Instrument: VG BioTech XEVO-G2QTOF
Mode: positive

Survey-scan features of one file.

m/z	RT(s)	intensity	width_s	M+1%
344.113	169	3.4e2	9	-
111.020	169	2.1e2	6	-
674.152	169	1.9e2	11	-
712.205	170	3.6e2	14	-
448.120	170	2.5e2	7	-
1443.844	171	4.2e2	7	-
1089.746	171	3.3e2	7	181
382.064	171	3.3e2	9	-
706.160	171	3.2e2	6	-
712.194	171	3.0e2	11	-
403.573	171	2.2e2	5	-
661.190	171	2.0e2	3	-
1415.393	173	4.3e2	7	-
689.167	173	2.7e2	9	-
1415.349	173	2.4e2	8	-
513.111	173	1.5e2	10	-
737.664	173	1.4e2	13	-
1089.263	173	1.3e2	15	-
746.132	174	1.3e2	13	-
723.193	176	4.4e2	10	55
205.121	176	2.8e2	7	-
660.187	176	2.2e2	7	-
177.050	176	2.0e2	9	-
245.080	176	1.7e2	15	-
531.109	177	2.7e2	9	-
721.161	177	2.4e2	4	-
518.131	177	1.9e2	10	-
209.046	177	1.8e2	5	-
154.991	177	1.8e2	11	-
309.101	177	1.7e2	8	-
484.199	177	1.6e2	7	-
516.133	177	1.4e2	5	-
130.007	177	1.4e2	11	-
500.143	177	1.2e2	7	-
157.050	178	3.4e2	15	-
193.072	178	3.1e2	10	-
139.040	178	2.7e2	7	-
129.055	178	1.8e2	5	-
309.094	178	1.2e2	8	-
327.105	179	4.1e2	3	-
370.087	179	2.6e2	5	-
396.135	179	2.5e2	3	-
141.958	179	2.3e2	5	-
127.072	179	1.7e2	13	-
150.073	179	1.5e2	3	-
139.036	180	2.8e2	7	-
475.126	180	2.2e2	2	-
113.963	180	1.5e2	5	-
169.980	180	1.3e2	6	-
153.089	180	1.3e2	3	-
515.133	180	2.8e2	11	-
169.975	181	2.8e2	18	-
318.156	181	2.3e2	4	-
202.951	181	1.6e2	4	-
127.076	181	1.5e2	3	-
110.020	181	3.6e2	18	-
693.188	181	3.1e2	3	-
171.992	181	1.7e2	3	-
225.146	182	1.5e2	8	-
521.201	182	1.5e2	3	-
193.068	182	1.4e2	15	-
141.961	184	2.5e2	4	-
387.207	184	1.5e2	7	-
1064.301	184	1.2e2	11	-
543.136	185	4.2e2	7	-
191.144	185	3.7e2	6	-
523.733	185	2.0e2	6	92
516.116	185	1.8e2	11	-
119.088	185	1.3e2	5	-
762.108	187	4.1e2	8	-
1118.210	187	3.7e2	5	-
747.145	187	3.2e2	6	-
579.270	187	2.8e2	5	-
728.182	187	2.7e2	5	-
543.645	187	2.6e2	6	-
551.121	187	2.5e2	5	-
731.187	187	2.5e2	8	-
135.040	187	2.3e2	10	-
1063.272	187	2.0e2	9	-
1116.237	187	1.8e2	6	-
139.037	187	1.7e2	8	-
171.097	188	3.9e2	4	-
551.129	188	3.6e2	9	-
601.085	188	3.4e2	6	-
157.050	188	1.6e2	7	-
1115.170	188	1.5e2	6	-
354.096	188	4.1e2	12	-
1088.233	188	1.2e2	6	-
693.203	189	3.9e2	12	34
153.091	189	2.1e2	4	-
474.262	189	1.5e2	3	-
498.008	189	1.3e2	9	-
597.187	190	4.0e2	6	-
133.063	190	2.2e2	4	-
737.146	190	2.0e2	7	-
561.167	190	1.8e2	5	-
762.129	190	1.4e2	9	-
195.028	190	1.4e2	9	-
343.087	191	3.0e2	7	-
675.191	191	2.1e2	6	-
295.065	191	1.9e2	6	-
711.217	191	1.9e2	5	-
607.149	191	1.8e2	5	-
148.057	191	1.4e2	6	-
705.183	191	1.3e2	5	-
552.234	191	1.2e2	6	-
533.133	193	2.2e2	5	-
393.147	193	1.9e2	4	-
723.219	193	1.9e2	4	-
454.024	193	1.4e2	11	-
130.967	193	2.6e2	10	-
871.233	193	2.1e2	14	-
495.222	194	3.1e2	5	-
182.986	194	2.5e2	7	-
289.156	194	2.2e2	4	-
127.073	194	2.1e2	12	-
454.014	194	1.8e2	7	-
141.954	194	1.4e2	9	-
366.170	194	2.8e2	3	-
141.959	194	2.7e2	6	-
154.990	194	1.8e2	11	-
127.077	194	1.5e2	14	-
137.096	194	1.3e2	4	-
517.154	194	1.3e2	5	-
308.096	194	1.2e2	5	-
128.949	194	3.0e2	5	-
366.159	194	2.5e2	4	-
189.128	194	2.2e2	2	-
165.092	194	1.2e2	11	-
125.097	194	1.2e2	5	-
113.962	194	1.1e2	12	-
517.117	195	2.6e2	4	-
691.181	195	2.0e2	9	-
330.478	195	1.8e2	3	-
110.020	195	3.3e2	6	-
186.957	195	2.2e2	3	-
148.060	195	1.7e2	9	-
375.149	195	1.5e2	7	-
226.157	195	1.5e2	3	-
183.099	195	1.4e2	3	-
762.110	195	1.3e2	4	-
448.219	196	3.9e2	3	-
182.982	196	2.3e2	8	-
356.092	196	1.6e2	3	-
295.103	196	2.9e2	3	-
517.128	196	2.8e2	8	-
484.216	196	1.8e2	4	-
153.086	196	1.5e2	6	-
97.029	196	1.5e2	7	-
137.059	196	1.2e2	3	-
456.066	197	2.6e2	4	-
127.037	197	1.8e2	6	-
375.143	197	1.6e2	7	-
155.107	197	1.4e2	4	-
515.104	197	1.2e2	5	-
129.090	197	1.2e2	19	-
165.055	198	2.6e2	5	-
169.976	198	2.0e2	13	-
128.951	198	1.8e2	8	-
518.141	198	1.6e2	6	-
147.044	198	4.1e2	4	-
353.092	198	2.2e2	6	-
660.176	198	1.8e2	5	-
343.077	198	1.7e2	4	-
133.063	198	1.5e2	4	-
339.080	198	1.2e2	4	-
111.019	200	3.9e2	5	-
131.049	200	3.7e2	4	-
410.027	200	3.7e2	4	-
163.075	200	3.2e2	7	-
345.135	200	3.0e2	6	-
747.179	200	1.7e2	8	-
397.065	200	1.4e2	9	-
373.124	200	1.3e2	6	-
194.056	201	3.8e2	2	-
193.091	201	1.3e2	8	-
307.091	201	4.0e2	5	-
534.201	201	3.0e2	4	-
871.252	201	2.9e2	5	-
474.176	201	2.4e2	6	-
345.141	201	2.3e2	5	-
153.091	201	1.2e2	10	-
803.218	202	1.9e2	5	-
764.129	202	1.5e2	5	-
207.144	203	1.9e2	7	-
705.163	203	1.6e2	7	-
171.099	203	1.4e2	9	-
1116.209	204	4.2e2	3	-
227.166	204	3.9e2	10	-
147.066	204	2.6e2	7	-
111.045	204	2.5e2	3	-
708.197	204	1.9e2	11	-
652.253	204	1.8e2	4	-
227.163	205	4.3e2	7	-
731.181	205	3.0e2	7	-
427.177	205	2.9e2	8	-
151.110	205	2.7e2	4	-
342.133	205	2.8e2	6	-
515.123	205	2.3e2	10	-
373.130	205	2.2e2	15	-
85.029	205	1.2e2	16	-
187.077	206	2.2e2	6	-
515.102	206	1.9e2	6	-
504.191	206	1.8e2	7	-
325.070	208	4.5e2	9	-
147.115	208	2.9e2	10	-
710.182	208	1.2e2	7	-
165.125	209	3.7e2	7	-
137.095	209	2.0e2	5	-
440.121	209	2.0e2	5	-
133.101	209	1.7e2	16	-
596.167	210	4.4e2	5	46
371.153	210	3.5e2	6	-
165.052	210	2.3e2	7	-
95.086	210	2.0e2	3	-
427.154	210	1.9e2	5	-
190.955	210	1.7e2	7	-
149.928	210	1.2e2	26	-
141.959	211	1.6e2	11	-
451.125	212	3.5e2	5	-
205.088	212	3.5e2	2	-
480.173	212	2.2e2	3	-
379.063	212	2.1e2	4	-
484.198	212	1.7e2	5	-
517.140	212	1.6e2	6	-
182.982	213	1.8e2	5	-
483.093	213	1.4e2	6	-
517.129	213	1.1e2	8	-
709.206	213	2.6e2	5	-
480.158	213	1.7e2	6	-
627.144	214	2.5e2	2	-
219.102	214	1.7e2	5	-
322.150	214	1.7e2	13	-
181.049	214	2.8e2	5	-
186.955	214	1.9e2	10	-
164.043	215	3.9e2	3	-
191.141	215	3.7e2	6	-
154.990	215	2.8e2	6	-
207.144	215	2.8e2	5	-
128.950	215	2.6e2	6	-
871.209	215	1.7e2	4	-
341.141	216	1.7e2	4	-
368.170	216	1.7e2	6	-
549.259	216	1.6e2	9	-
183.100	216	1.3e2	7	-
235.096	216	1.1e2	4	-
803.199	217	3.3e2	5	-
225.149	217	2.9e2	5	-
177.050	217	2.7e2	6	-
781.228	217	1.7e2	2	-
319.121	217	1.4e2	5	-
871.239	217	1.3e2	4	-
141.955	217	1.3e2	5	-
368.178	217	2.9e2	5	47
311.124	217	1.9e2	5	-
504.190	217	1.8e2	4	-
137.059	217	1.4e2	7	-
165.092	217	1.3e2	6	-
205.082	218	3.2e2	1	-
110.020	218	2.8e2	14	-
343.114	218	2.8e2	6	-
551.749	218	1.6e2	2	-
387.203	218	1.2e2	2	-
179.108	218	1.2e2	8	-
130.966	218	3.3e2	6	-
666.234	218	2.5e2	6	-
427.172	218	2.3e2	6	-
409.117	218	1.8e2	6	-
665.231	218	3.2e2	3	-
169.975	218	2.2e2	11	-
393.069	219	2.7e2	2	-
493.579	219	2.5e2	4	-
624.292	219	1.9e2	5	-
223.134	219	1.4e2	8	-
666.214	219	2.6e2	2	-
834.274	219	2.5e2	4	-
494.094	219	2.0e2	4	-
725.244	219	1.9e2	3	-
450.117	219	1.7e2	8	-
183.138	219	1.6e2	8	-
627.155	219	1.4e2	1	-
636.247	219	3.7e2	3	-
535.196	219	1.6e2	6	-
636.258	220	4.4e2	3	-
479.177	220	2.8e2	3	-
175.057	220	1.7e2	5	-
169.979	220	1.6e2	5	-
373.124	220	1.5e2	2	-
493.588	220	2.8e2	3	-
202.948	220	1.8e2	4	-
186.951	220	1.7e2	3	-
171.020	220	2.4e2	3	-
171.990	220	1.4e2	6	-
871.235	220	1.3e2	2	-
666.204	220	1.3e2	3	-
480.172	220	1.2e2	7	-
165.053	220	1.2e2	3	-
110.096	221	2.4e2	3	-
373.062	221	2.2e2	7	-
148.060	221	1.2e2	7	-
444.300	221	1.1e2	3	-
153.089	221	1.2e2	2	-
209.150	222	2.0e2	6	-
211.153	222	1.9e2	6	-
387.186	222	1.4e2	8	-
128.105	222	1.2e2	6	-
154.987	223	1.4e2	3	-
112.018	225	2.4e2	6	-
188.956	225	1.8e2	9	-
688.257	225	1.4e2	5	-
709.188	225	1.2e2	10	-
263.149	226	2.1e2	7	-
85.029	226	1.4e2	7	-
143.038	226	1.4e2	9	-
295.100	226	2.9e2	4	-
518.134	226	2.4e2	8	-
147.117	226	1.6e2	10	-
145.047	227	1.7e2	4	-
135.116	227	1.5e2	13	-
340.109	228	2.8e2	3	-
191.145	228	1.9e2	8	-
623.226	228	1.4e2	8	-
163.059	228	1.3e2	6	-
629.202	228	1.3e2	6	-
215.108	229	1.5e2	8	-
164.069	229	1.7e2	6	-
651.230	230	3.7e2	7	-
620.261	230	3.1e2	8	-
377.143	230	2.6e2	4	-
609.171	230	1.9e2	5	-
153.127	230	1.2e2	14	-
325.070	231	4.4e2	8	-
533.249	231	3.4e2	8	-
365.126	231	3.3e2	9	-
572.266	231	2.4e2	10	-
186.953	231	1.8e2	12	-
130.005	231	1.6e2	7	-
425.160	233	4.2e2	5	21
111.019	233	3.3e2	9	-
151.112	233	1.3e2	11	-
369.190	234	3.1e2	6	-
155.107	234	1.4e2	6	-
407.079	235	2.7e2	3	-
182.080	235	2.6e2	7	-
581.206	235	2.1e2	6	-
624.295	235	2.0e2	8	-
322.149	235	1.4e2	9	-
325.064	235	1.3e2	9	-
624.280	236	2.5e2	7	53
627.164	236	2.0e2	9	-
688.277	236	1.2e2	8	-
223.134	236	1.8e2	12	-
387.144	236	1.6e2	6	-
353.193	236	1.4e2	3	-
476.193	237	4.1e2	3	-
363.151	237	3.5e2	3	-
612.288	237	1.9e2	4	-
211.136	237	1.6e2	5	-
579.188	237	1.6e2	5	-
147.118	237	1.4e2	4	-
167.104	237	1.4e2	18	-
549.246	237	1.2e2	5	-
141.959	237	1.1e2	8	-
253.140	238	4.3e2	7	-
137.095	238	3.8e2	6	-
571.218	238	3.2e2	4	-
235.132	238	3.1e2	5	-
183.101	238	1.7e2	16	-
149.131	238	1.6e2	6	-
916.240	239	3.0e2	5	-
128.951	239	2.9e2	8	-
503.195	239	2.2e2	7	-
193.123	239	1.9e2	4	-
135.080	239	1.9e2	5	-
141.090	239	1.3e2	5	-
227.163	239	4.2e2	13	-
206.083	239	3.9e2	4	-
289.166	239	2.8e2	3	-
154.990	239	1.8e2	20	-
855.339	239	1.2e2	11	-
137.058	239	1.2e2	5	-
345.152	239	3.7e2	4	-
633.223	239	2.8e2	4	-
533.246	239	2.0e2	3	-
544.155	239	2.0e2	4	-
634.219	239	1.6e2	7	-
179.106	239	1.5e2	6	-
503.204	241	1.8e2	6	-
391.157	241	1.7e2	6	-
139.111	241	1.6e2	6	-
599.204	241	1.4e2	5	-
419.161	241	1.3e2	4	-
355.106	242	3.5e2	15	-
653.244	242	2.4e2	2	-
486.237	242	2.4e2	8	-
373.142	242	2.2e2	4	-
210.162	242	2.1e2	4	-
836.278	242	1.8e2	4	-
102.013	242	1.7e2	7	-
110.019	242	2.9e2	7	-
